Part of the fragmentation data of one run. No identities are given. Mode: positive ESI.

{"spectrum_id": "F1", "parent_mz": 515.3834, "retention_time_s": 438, "mz_array": [238.8618, 243.8731, 276.2292, 393.4497, 402.8496, 454.8245, 479.5410, 488.7704, 513.8171, 515.3813], "intensity_array": [16, 12, 13, 12, 12, 14, 12, 13, 13, 100]}

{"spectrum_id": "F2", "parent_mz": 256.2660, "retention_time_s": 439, "mz_array": [198.9141, 199.9134, 215.0621, 216.9359, 218.9404, 234.9371, 237.9857, 252.9454, 253.9501, 256.2658], "intensity_array": [22, 7, 10, 6, 8, 13, 5, 4, 11, 100]}

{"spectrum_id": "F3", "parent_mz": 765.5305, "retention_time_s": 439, "mz_array": [259.2089, 322.8751, 559.7690, 600.0441, 601.3409, 655.0773, 662.0626, 762.4409, 763.4782, 765.5304], "intensity_array": [4, 4, 4, 4, 4, 4, 4, 5, 7, 100]}

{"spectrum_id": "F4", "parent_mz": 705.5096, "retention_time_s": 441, "mz_array": [291.0220, 416.2010, 467.1974, 509.2611, 541.0602, 622.0252, 637.3173, 652.6973, 703.4337, 705.5060], "intensity_array": [7, 6, 8, 6, 6, 8, 6, 11, 7, 100]}

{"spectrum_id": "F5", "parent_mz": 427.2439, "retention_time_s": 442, "mz_array": [278.8524, 279.0760, 296.8692, 301.1417, 301.3564, 306.1577, 315.1191, 329.8864, 335.2311, 427.2449], "intensity_array": [10, 8, 16, 12, 9, 12, 32, 8, 8, 100]}

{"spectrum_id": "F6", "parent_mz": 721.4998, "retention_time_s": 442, "mz_array": [156.9942, 314.2848, 319.2201, 413.8115, 421.2230, 494.7359, 590.3707, 719.4379, 719.7728, 721.4985], "intensity_array": [14, 23, 12, 13, 12, 13, 14, 13, 15, 100]}

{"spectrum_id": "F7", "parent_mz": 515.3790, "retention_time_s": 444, "mz_array": [280.1100, 282.8479, 330.8735, 360.8728, 373.0104, 413.1115, 419.8504, 471.2987, 513.3137, 515.3857], "intensity_array": [9, 8, 8, 10, 9, 9, 8, 9, 8, 100]}

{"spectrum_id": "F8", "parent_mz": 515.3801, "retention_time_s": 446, "mz_array": [264.0654, 284.8563, 315.8916, 317.9571, 320.8737, 321.8793, 350.8677, 424.8417, 431.4368, 515.3861], "intensity_array": [11, 13, 12, 12, 12, 9, 10, 14, 11, 100]}

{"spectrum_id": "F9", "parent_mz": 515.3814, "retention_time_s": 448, "mz_array": [249.9533, 303.2184, 327.8771, 348.7812, 353.8713, 355.1075, 383.8360, 424.8023, 430.8062, 515.3814], "intensity_array": [13, 13, 22, 13, 16, 12, 15, 14, 13, 100]}

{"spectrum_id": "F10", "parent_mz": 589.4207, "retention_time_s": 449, "mz_array": [305.1724, 307.1867, 322.8636, 323.1869, 333.8567, 481.8611, 587.0607, 587.3851, 587.7095, 589.4175], "intensity_array": [8, 9, 6, 8, 6, 6, 9, 11, 7, 100]}

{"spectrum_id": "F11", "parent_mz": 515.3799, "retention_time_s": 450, "mz_array": [237.0916, 261.0801, 354.1111, 380.9938, 420.7930, 422.4537, 454.7972, 461.1818, 513.3091, 515.3812], "intensity_array": [13, 17, 14, 12, 15, 17, 15, 13, 28, 100]}

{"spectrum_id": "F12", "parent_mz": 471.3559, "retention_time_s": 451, "mz_array": [263.2063, 281.9373, 302.8743, 339.1694, 367.9796, 375.6992, 387.0023, 468.0797, 469.3078, 471.3524], "intensity_array": [13, 14, 13, 12, 14, 12, 12, 14, 29, 100]}

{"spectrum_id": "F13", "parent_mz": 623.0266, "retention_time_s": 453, "mz_array": [290.9241, 323.1868, 413.9713, 455.9862, 475.9934, 540.0097, 619.3964, 620.3884, 621.4277, 623.0311], "intensity_array": [16, 27, 24, 25, 18, 65, 16, 15, 24, 100]}

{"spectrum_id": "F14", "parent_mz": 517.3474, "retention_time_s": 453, "mz_array": [268.2462, 286.0195, 334.1049, 352.8604, 362.1819, 380.1357, 435.8307, 480.7842, 515.3800, 517.3506], "intensity_array": [13, 16, 17, 12, 13, 12, 13, 12, 100, 15]}

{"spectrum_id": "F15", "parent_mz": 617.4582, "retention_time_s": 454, "mz_array": [210.0619, 235.9054, 289.9464, 296.0021, 321.1706, 455.9843, 540.0043, 606.6989, 615.4139, 617.4572], "intensity_array": [9, 8, 12, 8, 8, 8, 11, 10, 12, 100]}

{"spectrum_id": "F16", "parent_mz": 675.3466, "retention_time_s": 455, "mz_array": [266.2869, 409.1676, 423.2271, 425.6567, 430.7485, 527.0067, 569.8740, 596.8160, 673.3483, 675.3460], "intensity_array": [18, 41, 16, 17, 19, 16, 16, 16, 31, 100]}

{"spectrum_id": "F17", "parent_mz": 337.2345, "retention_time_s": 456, "mz_array": [229.1400, 231.0837, 275.1602, 290.8915, 299.2023, 299.9089, 301.0908, 333.3364, 334.1670, 337.2337], "intensity_array": [17, 15, 19, 13, 15, 14, 25, 16, 15, 100]}

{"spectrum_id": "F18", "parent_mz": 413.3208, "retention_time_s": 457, "mz_array": [214.9219, 269.0685, 281.2313, 290.9132, 294.8188, 301.7106, 347.1877, 368.8728, 410.3822, 413.3233], "intensity_array": [7, 6, 7, 6, 6, 6, 7, 7, 7, 100]}

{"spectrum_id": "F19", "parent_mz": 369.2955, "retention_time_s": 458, "mz_array": [254.8856, 255.0758, 284.8563, 306.8591, 319.0264, 325.2965, 327.2310, 366.3278, 367.3073, 369.2978], "intensity_array": [11, 8, 9, 10, 11, 11, 10, 12, 10, 100]}

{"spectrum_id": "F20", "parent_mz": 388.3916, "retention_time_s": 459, "mz_array": [215.0621, 237.0818, 246.1281, 268.1522, 296.3322, 297.3385, 305.8549, 319.8810, 373.1704, 388.3967], "intensity_array": [19, 17, 13, 21, 83, 22, 15, 17, 17, 100]}

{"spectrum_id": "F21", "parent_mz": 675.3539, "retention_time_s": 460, "mz_array": [278.0652, 409.1588, 454.8924, 463.3062, 503.7585, 657.6740, 672.1884, 672.4221, 673.3676, 675.3567], "intensity_array": [12, 19, 14, 14, 16, 17, 14, 14, 21, 100]}

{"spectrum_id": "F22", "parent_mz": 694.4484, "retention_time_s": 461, "mz_array": [162.0180, 338.0784, 539.3414, 551.4942, 598.6551, 604.5811, 628.5607, 691.3728, 692.3367, 694.4465], "intensity_array": [6, 6, 8, 8, 6, 6, 7, 7, 6, 100]}

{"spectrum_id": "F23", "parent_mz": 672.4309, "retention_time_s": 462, "mz_array": [207.0607, 485.8012, 543.6135, 612.7749, 623.7275, 646.7664, 670.0665, 670.2561, 670.4150, 672.4325], "intensity_array": [4, 4, 4, 5, 4, 8, 4, 4, 8, 100]}

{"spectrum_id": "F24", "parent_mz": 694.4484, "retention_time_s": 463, "mz_array": [343.1373, 525.3251, 547.7085, 548.2308, 552.6728, 588.7145, 691.3238, 691.4482, 692.4316, 694.4520], "intensity_array": [28, 36, 24, 25, 28, 25, 25, 24, 31, 100]}

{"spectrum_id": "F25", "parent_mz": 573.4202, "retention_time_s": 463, "mz_array": [184.0702, 239.2264, 285.0930, 291.0220, 319.1859, 338.1839, 374.8101, 455.7630, 470.5240, 544.1190], "intensity_array": [100, 97, 84, 89, 78, 95, 100, 84, 78, 89]}

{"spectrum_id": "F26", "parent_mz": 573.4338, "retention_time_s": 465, "mz_array": [277.1730, 287.1202, 293.1246, 397.2141, 442.8052, 445.9363, 527.2408, 535.3114, 570.8787, 573.4281], "intensity_array": [15, 21, 17, 14, 25, 14, 14, 15, 15, 100]}

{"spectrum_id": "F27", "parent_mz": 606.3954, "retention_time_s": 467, "mz_array": [233.1524, 239.0884, 307.2706, 459.3218, 475.2650, 479.3037, 556.4708, 568.7635, 569.8739, 606.3961], "intensity_array": [2, 2, 2, 2, 3, 2, 2, 2, 2, 100]}

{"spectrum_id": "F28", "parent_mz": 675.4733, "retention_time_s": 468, "mz_array": [305.1863, 327.1618, 409.1563, 414.1876, 533.8335, 549.2761, 575.4878, 672.1157, 673.4158, 675.4791], "intensity_array": [12, 12, 13, 15, 14, 14, 20, 12, 31, 100]}

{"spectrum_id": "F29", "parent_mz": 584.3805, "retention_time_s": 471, "mz_array": [329.1711, 412.8265, 433.1200, 475.2510, 476.7809, 503.3942, 554.3224, 581.3588, 582.3556, 584.3792], "intensity_array": [2, 2, 2, 2, 2, 2, 2, 4, 3, 100]}

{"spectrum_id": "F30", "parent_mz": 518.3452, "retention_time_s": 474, "mz_array": [174.9406, 295.1691, 325.6875, 449.3215, 451.8383, 469.8466, 486.2790, 515.3784, 516.3686, 518.3391], "intensity_array": [6, 4, 4, 6, 5, 5, 5, 7, 6, 100]}

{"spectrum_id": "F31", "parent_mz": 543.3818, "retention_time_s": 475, "mz_array": [227.0603, 278.8949, 441.2907, 492.7810, 540.3556, 540.5991, 540.8546, 541.3572, 541.8577, 543.3846], "intensity_array": [2, 3, 3, 3, 100, 2, 46, 34, 8, 26]}

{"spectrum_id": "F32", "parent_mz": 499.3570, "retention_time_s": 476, "mz_array": [255.0892, 349.3052, 377.8150, 397.9767, 402.3251, 496.3241, 496.8303, 497.3239, 497.8349, 499.3620], "intensity_array": [15, 10, 11, 10, 11, 95, 83, 51, 12, 100]}

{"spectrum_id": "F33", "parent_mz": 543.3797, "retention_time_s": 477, "mz_array": [248.1424, 367.1241, 436.6695, 523.8212, 525.3104, 539.8596, 540.3561, 540.8668, 541.3467, 541.8462], "intensity_array": [27, 24, 27, 24, 24, 26, 100, 51, 35, 42]}

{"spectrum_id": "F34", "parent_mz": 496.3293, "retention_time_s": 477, "mz_array": [232.1217, 274.9170, 314.8161, 340.2856, 368.9707, 392.8177, 450.8497, 493.8220, 494.3592, 496.3284], "intensity_array": [2, 2, 2, 2, 2, 3, 2, 3, 2, 100]}

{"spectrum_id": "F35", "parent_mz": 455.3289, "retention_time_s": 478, "mz_array": [211.0609, 253.1076, 254.1228, 331.2214, 399.3514, 411.2607, 413.2719, 452.3344, 452.4632, 455.3334], "intensity_array": [11, 10, 10, 20, 10, 10, 12, 19, 18, 100]}

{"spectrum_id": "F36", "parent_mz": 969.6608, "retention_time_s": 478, "mz_array": [339.2701, 425.8803, 577.5081, 580.4378, 660.4068, 849.4229, 920.5613, 965.5951, 967.6580, 969.6662], "intensity_array": [5, 5, 6, 7, 5, 5, 5, 7, 5, 100]}

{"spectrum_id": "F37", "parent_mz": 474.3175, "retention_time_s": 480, "mz_array": [295.1841, 302.2533, 305.1716, 313.2007, 313.8102, 381.9773, 436.2965, 471.3617, 472.3618, 474.3156], "intensity_array": [5, 3, 5, 5, 3, 3, 3, 19, 10, 100]}

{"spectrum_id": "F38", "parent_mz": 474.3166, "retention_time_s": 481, "mz_array": [265.1750, 309.0516, 311.7358, 313.1669, 331.2330, 358.8412, 388.2950, 424.1061, 471.3555, 474.3178], "intensity_array": [3, 4, 4, 4, 3, 4, 3, 3, 9, 100]}

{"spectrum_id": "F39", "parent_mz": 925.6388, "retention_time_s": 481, "mz_array": [215.1836, 526.4213, 601.4345, 642.3965, 643.9970, 702.6892, 795.6069, 922.5710, 923.6281, 925.6385], "intensity_array": [8, 6, 6, 6, 9, 6, 7, 8, 8, 100]}

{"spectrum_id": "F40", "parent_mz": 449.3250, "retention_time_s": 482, "mz_array": [278.7991, 295.2019, 300.2949, 300.9027, 343.1372, 353.2293, 371.8662, 410.2558, 412.2697, 449.3259], "intensity_array": [35, 46, 29, 33, 29, 30, 25, 25, 27, 100]}

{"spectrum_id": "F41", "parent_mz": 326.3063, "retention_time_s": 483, "mz_array": [172.0939, 229.1978, 234.8687, 241.0935, 271.1670, 273.9665, 324.3773, 326.3098], "intensity_array": [13, 16, 21, 10, 11, 9, 9, 100]}

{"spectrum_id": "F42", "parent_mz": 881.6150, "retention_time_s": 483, "mz_array": [181.9745, 343.2317, 361.1998, 615.3971, 687.4796, 689.5035, 857.0386, 877.5250, 879.5462, 881.6136], "intensity_array": [4, 4, 4, 4, 4, 4, 4, 5, 5, 100]}

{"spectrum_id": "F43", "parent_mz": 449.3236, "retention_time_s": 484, "mz_array": [159.0698, 263.1649, 301.6884, 335.2244, 342.8421, 363.2866, 431.3043, 446.3267, 447.2999, 449.3264], "intensity_array": [17, 15, 12, 13, 14, 18, 12, 12, 15, 100]}

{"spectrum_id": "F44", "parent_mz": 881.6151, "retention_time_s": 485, "mz_array": [535.1156, 586.1033, 611.3554, 692.0669, 783.1058, 792.3916, 853.1799, 878.0298, 879.5750, 881.6108], "intensity_array": [23, 24, 19, 30, 22, 18, 19, 23, 49, 100]}

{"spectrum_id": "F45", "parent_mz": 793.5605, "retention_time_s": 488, "mz_array": [125.0814, 184.0675, 198.9751, 229.1592, 302.9741, 317.1504, 373.1009, 574.2191, 790.4712, 793.5624], "intensity_array": [3, 2, 4, 2, 3, 3, 2, 2, 4, 100]}

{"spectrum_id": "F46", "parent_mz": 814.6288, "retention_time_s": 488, "mz_array": [184.0694, 234.9664, 362.0483, 436.9492, 611.7338, 726.7349, 780.0939, 794.5644, 812.5121, 814.6230], "intensity_array": [100, 16, 13, 22, 13, 17, 13, 14, 16, 50]}

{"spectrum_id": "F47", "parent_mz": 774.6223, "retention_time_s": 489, "mz_array": [184.0755, 195.0060, 265.2476, 357.2007, 448.3356, 482.3693, 593.5345, 771.4930, 772.5085, 772.9529], "intensity_array": [40, 44, 38, 35, 57, 46, 36, 78, 100, 36]}

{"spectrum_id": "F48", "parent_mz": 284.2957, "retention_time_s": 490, "mz_array": [212.1830, 214.9592, 228.2337, 229.1303, 240.9055, 267.2760, 284.2927], "intensity_array": [22, 16, 6, 7, 6, 8, 100]}

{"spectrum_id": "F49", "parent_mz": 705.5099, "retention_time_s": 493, "mz_array": [349.3170, 409.1691, 535.3368, 562.3660, 607.7198, 683.4573, 683.9573, 701.4774, 703.5228, 705.5095], "intensity_array": [3, 4, 4, 3, 4, 4, 3, 4, 4, 100]}

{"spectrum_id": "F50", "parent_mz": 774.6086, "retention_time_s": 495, "mz_array": [184.0702, 195.0050, 387.1402, 413.2669, 577.5234, 610.2526, 771.2524, 771.5109, 772.5255, 774.6128], "intensity_array": [68, 95, 55, 56, 89, 58, 58, 71, 56, 100]}

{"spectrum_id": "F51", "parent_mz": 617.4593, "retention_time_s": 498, "mz_array": [227.9581, 265.9645, 312.9300, 390.8617, 476.0065, 540.0075, 581.4057, 614.9866, 615.4005, 617.4539], "intensity_array": [3, 3, 3, 3, 3, 5, 4, 4, 5, 100]}

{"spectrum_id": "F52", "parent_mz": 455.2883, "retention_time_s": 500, "mz_array": [222.9009, 240.9154, 257.1295, 329.1479, 413.2693, 414.2487, 437.2157, 452.3757, 453.4794, 455.2872], "intensity_array": [36, 38, 41, 40, 100, 43, 50, 34, 66, 98]}

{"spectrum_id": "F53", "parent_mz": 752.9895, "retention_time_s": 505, "mz_array": [247.1693, 281.1030, 316.1068, 413.2669, 579.5166, 591.4087, 742.4745, 744.6822, 751.4333, 752.9892], "intensity_array": [6, 7, 7, 8, 6, 7, 7, 7, 6, 100]}

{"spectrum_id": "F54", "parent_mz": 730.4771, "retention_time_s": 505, "mz_array": [345.0647, 346.2380, 385.1984, 415.7458, 477.1846, 550.7508, 619.2331, 726.1163, 728.4886, 730.4783], "intensity_array": [5, 5, 5, 6, 8, 5, 5, 7, 17, 100]}

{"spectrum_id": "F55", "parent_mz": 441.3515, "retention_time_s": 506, "mz_array": [233.1912, 333.6622, 370.1717, 372.0997, 401.2496, 401.8265, 408.4859, 415.2418, 439.3215, 441.3515], "intensity_array": [3, 4, 3, 3, 3, 3, 4, 3, 4, 100]}

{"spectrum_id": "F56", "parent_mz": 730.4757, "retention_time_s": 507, "mz_array": [312.1186, 347.2708, 370.1471, 507.3637, 599.6692, 629.5038, 697.7130, 727.4618, 728.4996, 730.4769], "intensity_array": [4, 3, 3, 3, 3, 4, 4, 5, 20, 100]}

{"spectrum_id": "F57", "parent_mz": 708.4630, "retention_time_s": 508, "mz_array": [246.1180, 376.2924, 423.3319, 537.7584, 559.3164, 614.7330, 704.3969, 706.4399, 706.9489, 708.4641], "intensity_array": [2, 2, 2, 2, 2, 2, 2, 4, 2, 100]}

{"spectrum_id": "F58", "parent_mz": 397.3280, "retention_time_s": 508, "mz_array": [253.0974, 285.2437, 310.8922, 357.1646, 395.3549, 397.3291], "intensity_array": [12, 9, 10, 8, 7, 100]}

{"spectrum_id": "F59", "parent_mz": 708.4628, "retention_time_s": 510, "mz_array": [295.1909, 363.1078, 589.5189, 613.4763, 622.6451, 643.3823, 653.6909, 704.4548, 706.9200, 708.4665], "intensity_array": [6, 6, 6, 6, 7, 6, 9, 7, 7, 100]}

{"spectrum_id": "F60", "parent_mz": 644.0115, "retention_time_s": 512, "mz_array": [295.2457, 297.3196, 345.8467, 366.3096, 467.3626, 479.2896, 639.3302, 640.4045, 640.9211, 642.4246], "intensity_array": [4, 3, 3, 3, 4, 4, 3, 8, 8, 100]}

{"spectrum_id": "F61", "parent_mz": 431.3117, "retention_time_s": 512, "mz_array": [256.0063, 275.1178, 300.8865, 322.8679, 323.8723, 387.2530, 391.2903, 399.2876, 418.1408, 429.3209], "intensity_array": [66, 89, 83, 74, 83, 69, 69, 100, 91, 100]}

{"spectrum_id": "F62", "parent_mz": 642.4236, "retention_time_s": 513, "mz_array": [305.1751, 365.3063, 533.3326, 585.7175, 638.5760, 639.3983, 640.4132, 640.6532, 640.9152, 642.4254], "intensity_array": [1, 1, 1, 1, 1, 2, 3, 1, 3, 100]}

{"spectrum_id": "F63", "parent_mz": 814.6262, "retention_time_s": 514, "mz_array": [184.0735, 316.0955, 435.2851, 439.0971, 441.3001, 691.0610, 699.3810, 729.3665, 812.5874, 814.6239], "intensity_array": [100, 24, 20, 22, 24, 22, 18, 24, 20, 30]}

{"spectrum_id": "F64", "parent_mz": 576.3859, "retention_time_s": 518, "mz_array": [244.8895, 245.8981, 278.8842, 364.8313, 421.2097, 474.3341, 507.2775, 573.4224, 574.3712, 576.3813], "intensity_array": [2, 2, 2, 2, 2, 2, 2, 4, 2, 100]}

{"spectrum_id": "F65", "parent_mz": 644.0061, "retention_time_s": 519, "mz_array": [294.2716, 524.3902, 549.4402, 554.4424, 557.4937, 558.7690, 618.8968, 640.9108, 641.4083, 642.4161], "intensity_array": [12, 16, 15, 15, 13, 13, 14, 13, 21, 100]}

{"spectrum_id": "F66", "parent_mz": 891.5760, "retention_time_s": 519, "mz_array": [198.9770, 262.0545, 424.8810, 460.2102, 563.3489, 625.3941, 645.6318, 774.4777, 888.6236, 891.5780], "intensity_array": [6, 6, 7, 8, 6, 9, 6, 6, 7, 100]}

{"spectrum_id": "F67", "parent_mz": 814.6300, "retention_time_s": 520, "mz_array": [176.9954, 184.0743, 383.6985, 405.2841, 499.2549, 577.3701, 749.2817, 795.3910, 811.5433, 814.6262], "intensity_array": [17, 100, 19, 16, 16, 21, 17, 17, 29, 60]}

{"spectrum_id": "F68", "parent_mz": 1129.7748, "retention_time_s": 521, "mz_array": [290.0982, 394.3352, 428.8849, 567.3655, 578.7802, 851.3746, 906.4502, 1125.7113, 1126.7249, 1129.7731], "intensity_array": [8, 6, 6, 9, 7, 6, 7, 15, 11, 100]}

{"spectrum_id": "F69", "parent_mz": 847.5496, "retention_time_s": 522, "mz_array": [413.2497, 421.8380, 455.2954, 554.3823, 581.3700, 582.3663, 692.9726, 844.5718, 845.5388, 847.5507], "intensity_array": [6, 4, 13, 3, 8, 4, 3, 4, 10, 100]}

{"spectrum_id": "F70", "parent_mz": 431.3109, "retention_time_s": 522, "mz_array": [239.0982, 240.2331, 291.1633, 300.8861, 336.8136, 391.2903, 394.2972, 428.2935, 429.3132, 431.3151], "intensity_array": [10, 11, 8, 8, 9, 17, 9, 8, 17, 100]}

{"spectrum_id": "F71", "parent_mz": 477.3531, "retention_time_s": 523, "mz_array": [195.1736, 200.0575, 346.8313, 361.2766, 429.2414, 460.3469, 473.3574, 474.4096, 475.3360, 477.3485], "intensity_array": [5, 4, 6, 5, 4, 4, 6, 6, 10, 100]}

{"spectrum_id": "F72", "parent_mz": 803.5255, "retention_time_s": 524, "mz_array": [184.0701, 351.0587, 413.2486, 537.3356, 758.4355, 799.5444, 799.8378, 800.5298, 801.5453, 803.5311], "intensity_array": [12, 5, 5, 5, 8, 8, 5, 9, 12, 100]}

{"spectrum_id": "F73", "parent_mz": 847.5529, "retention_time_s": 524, "mz_array": [413.2798, 455.2964, 460.3195, 581.3757, 582.3741, 832.5447, 843.5627, 844.6144, 845.5293, 847.5543], "intensity_array": [7, 8, 6, 10, 8, 9, 6, 7, 7, 100]}

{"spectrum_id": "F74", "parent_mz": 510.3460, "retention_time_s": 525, "mz_array": [164.1019, 372.1489, 392.1735, 435.1919, 448.4975, 472.2538, 507.3431, 508.4169, 508.5467, 510.3453], "intensity_array": [1, 1, 1, 1, 1, 1, 1, 1, 1, 100]}

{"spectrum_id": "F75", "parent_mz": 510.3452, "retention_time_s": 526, "mz_array": [438.9368, 449.2403, 508.5405, 510.3452], "intensity_array": [1, 1, 1, 100]}

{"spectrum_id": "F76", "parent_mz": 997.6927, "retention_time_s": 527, "mz_array": [219.0913, 424.8021, 676.6746, 833.6119, 858.9056, 891.8538, 993.6472, 994.6558, 995.6235, 997.6951], "intensity_array": [2, 2, 2, 2, 2, 2, 6, 2, 5, 100]}

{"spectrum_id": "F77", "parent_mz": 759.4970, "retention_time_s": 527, "mz_array": [184.0701, 208.0616, 407.3014, 493.3048, 600.6998, 752.8630, 755.5273, 756.5018, 757.5167, 759.4994], "intensity_array": [7, 7, 9, 9, 7, 6, 7, 8, 34, 100]}

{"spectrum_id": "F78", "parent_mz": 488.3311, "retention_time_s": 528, "mz_array": [266.1932, 308.9059, 359.7231, 360.0496, 447.2994, 481.2623, 485.3364, 486.2901, 486.4107, 488.3319], "intensity_array": [1, 1, 1, 1, 1, 1, 1, 1, 1, 100]}

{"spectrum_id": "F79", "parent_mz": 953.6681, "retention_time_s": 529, "mz_array": [309.1636, 657.2585, 658.6876, 725.4636, 726.3223, 867.0892, 949.6289, 950.6301, 951.6140, 953.6702], "intensity_array": [1, 1, 1, 1, 1, 1, 6, 3, 2, 100]}

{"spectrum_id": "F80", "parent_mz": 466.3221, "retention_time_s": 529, "mz_array": [267.0780, 315.1554, 335.2710, 338.8737, 352.8645, 443.3418, 463.3011, 463.9820, 464.4187, 466.3197], "intensity_array": [4, 2, 2, 3, 3, 3, 3, 3, 4, 100]}

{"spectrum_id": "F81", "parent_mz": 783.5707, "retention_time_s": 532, "mz_array": [301.1397, 389.8918, 391.2419, 393.2982, 394.3018, 395.3017, 413.2657, 414.2689, 415.2774, 781.5246], "intensity_array": [8, 2, 2, 100, 21, 4, 58, 18, 3, 2]}

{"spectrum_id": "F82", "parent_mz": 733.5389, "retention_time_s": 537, "mz_array": [720.7153, 729.5070, 730.4700, 731.4924, 733.5414], "intensity_array": [1, 1, 1, 1, 100]}

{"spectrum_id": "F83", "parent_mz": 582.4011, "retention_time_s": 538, "mz_array": [167.0303, 263.8788, 338.8288, 352.8645, 388.7975, 422.8467, 472.8041, 516.3486, 580.5750, 582.3974], "intensity_array": [5, 6, 5, 6, 5, 6, 5, 5, 8, 100]}

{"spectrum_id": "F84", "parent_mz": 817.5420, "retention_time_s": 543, "mz_array": [184.0701, 333.2168, 413.2631, 427.2830, 551.3535, 581.7438, 813.5505, 814.6484, 815.5528, 817.5439], "intensity_array": [9, 5, 8, 7, 11, 5, 7, 9, 6, 100]}

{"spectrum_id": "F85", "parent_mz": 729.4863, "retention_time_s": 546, "mz_array": [463.2966, 464.2966, 561.3102, 666.7780, 685.4396, 704.4664, 726.4867, 727.4765, 727.9829, 729.4860], "intensity_array": [38, 12, 9, 6, 15, 13, 6, 35, 19, 100]}

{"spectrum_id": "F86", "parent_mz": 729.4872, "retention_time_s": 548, "mz_array": [423.2531, 463.3049, 464.2924, 550.3221, 648.1772, 725.4973, 725.8182, 727.4825, 727.9838, 729.4874], "intensity_array": [6, 29, 10, 6, 6, 7, 7, 18, 8, 100]}

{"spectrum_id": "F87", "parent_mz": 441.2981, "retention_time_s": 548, "mz_array": [289.1869, 315.1562, 324.2280, 340.0855, 393.3231, 399.1667, 401.0728, 437.7356, 439.3401, 441.2966], "intensity_array": [2, 16, 2, 2, 2, 2, 2, 2, 3, 100]}

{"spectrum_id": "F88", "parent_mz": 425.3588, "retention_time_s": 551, "mz_array": [222.9095, 240.9153, 302.9851, 338.8640, 342.8398, 356.0930, 360.8638, 379.2411, 423.3575, 425.3569], "intensity_array": [8, 15, 8, 8, 11, 10, 19, 8, 16, 100]}

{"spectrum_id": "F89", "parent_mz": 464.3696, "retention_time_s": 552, "mz_array": [149.0225, 225.8994, 233.1523, 235.1715, 258.1424, 350.2827, 366.3304, 420.3728, 434.3810, 461.3044], "intensity_array": [48, 50, 52, 48, 62, 54, 56, 50, 62, 100]}

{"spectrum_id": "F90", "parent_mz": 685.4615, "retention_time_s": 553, "mz_array": [540.3631, 639.7009, 681.7232, 682.4946, 682.6329, 683.2548, 683.4401, 683.5782, 683.9503, 685.4666], "intensity_array": [11, 14, 14, 16, 13, 14, 25, 25, 11, 100]}

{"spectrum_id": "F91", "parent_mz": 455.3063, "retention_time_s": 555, "mz_array": [211.0608, 239.0784, 246.9988, 315.1504, 329.1662, 377.2946, 413.2630, 452.5024, 453.3437, 455.3054], "intensity_array": [13, 11, 12, 13, 17, 11, 14, 15, 18, 100]}

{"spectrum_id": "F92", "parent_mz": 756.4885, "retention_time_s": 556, "mz_array": [323.1499, 467.2798, 568.5656, 685.4417, 689.1685, 733.9810, 734.5575, 752.4990, 753.5312, 754.5270], "intensity_array": [23, 23, 27, 23, 24, 30, 22, 27, 100, 65]}

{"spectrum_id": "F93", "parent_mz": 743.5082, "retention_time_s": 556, "mz_array": [356.2133, 364.2835, 616.4410, 697.4434, 733.4349, 739.9405, 740.4911, 741.5152, 741.8245, 743.5123], "intensity_array": [18, 19, 16, 16, 18, 22, 28, 28, 16, 100]}

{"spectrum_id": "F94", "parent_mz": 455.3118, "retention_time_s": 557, "mz_array": [289.1760, 315.1606, 322.8686, 389.2752, 411.2684, 413.2620, 436.7892, 452.4119, 453.3227, 455.3083], "intensity_array": [5, 5, 6, 5, 5, 10, 5, 10, 6, 100]}

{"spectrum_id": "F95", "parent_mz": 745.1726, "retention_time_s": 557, "mz_array": [234.1559, 305.1861, 320.0062, 452.3397, 741.4800, 742.4744, 742.9053, 743.3450, 743.5278, 745.1765], "intensity_array": [27, 27, 32, 27, 33, 30, 29, 31, 66, 100]}

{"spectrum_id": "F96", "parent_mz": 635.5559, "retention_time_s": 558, "mz_array": [371.1779, 422.8247, 435.2185, 485.0144, 500.2951, 511.9977, 530.4363, 632.6061, 633.4655, 635.5564], "intensity_array": [10, 13, 13, 10, 11, 13, 12, 15, 28, 100]}

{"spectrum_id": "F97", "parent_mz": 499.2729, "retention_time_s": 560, "mz_array": [175.0248, 217.1048, 315.1530, 322.8704, 329.1750, 455.3143, 456.3171, 457.3263, 496.4876, 497.3672], "intensity_array": [6, 7, 12, 9, 8, 100, 34, 14, 9, 9]}

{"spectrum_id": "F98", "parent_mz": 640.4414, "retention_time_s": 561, "mz_array": [218.9403, 342.6767, 625.2564, 636.5734, 637.4258, 637.5892, 637.9339, 638.4535, 638.6533, 640.4446], "intensity_array": [6, 5, 5, 8, 13, 6, 8, 7, 7, 100]}

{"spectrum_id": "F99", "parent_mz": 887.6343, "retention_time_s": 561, "mz_array": [361.0058, 455.3090, 456.3145, 457.3099, 624.4437, 625.7347, 669.3154, 883.5988, 885.6217, 885.9534], "intensity_array": [5, 100, 35, 8, 5, 6, 5, 6, 32, 15]}

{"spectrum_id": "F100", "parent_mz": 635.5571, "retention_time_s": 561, "mz_array": [325.2389, 329.2519, 350.1463, 500.3094, 553.3920, 597.4076, 623.0427, 632.5065, 633.4404, 635.5553], "intensity_array": [7, 7, 7, 8, 7, 7, 7, 8, 20, 100]}

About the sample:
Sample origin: Cyanobacteria
MS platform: microTOF LC
Preparation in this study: Crude extracts and 75% and 100% MeOH fractions after C8 chromatography; analysed by LC-MS on a microTOF LC instrument.
Study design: Extracts of freshwater cyanobacteria strains from a culture collection were profiled by LC-MS. Crude extracts and selected fractions (75% and 100% MeOH) after C8 chromatography were analysed. No explicit comparison is designed.
Material: culture extract
Method: microTOF LC
Setting: freshwater
Project: Freshwater Cyanobacteria Crudes and Fractions University of Hawaii at Manoa
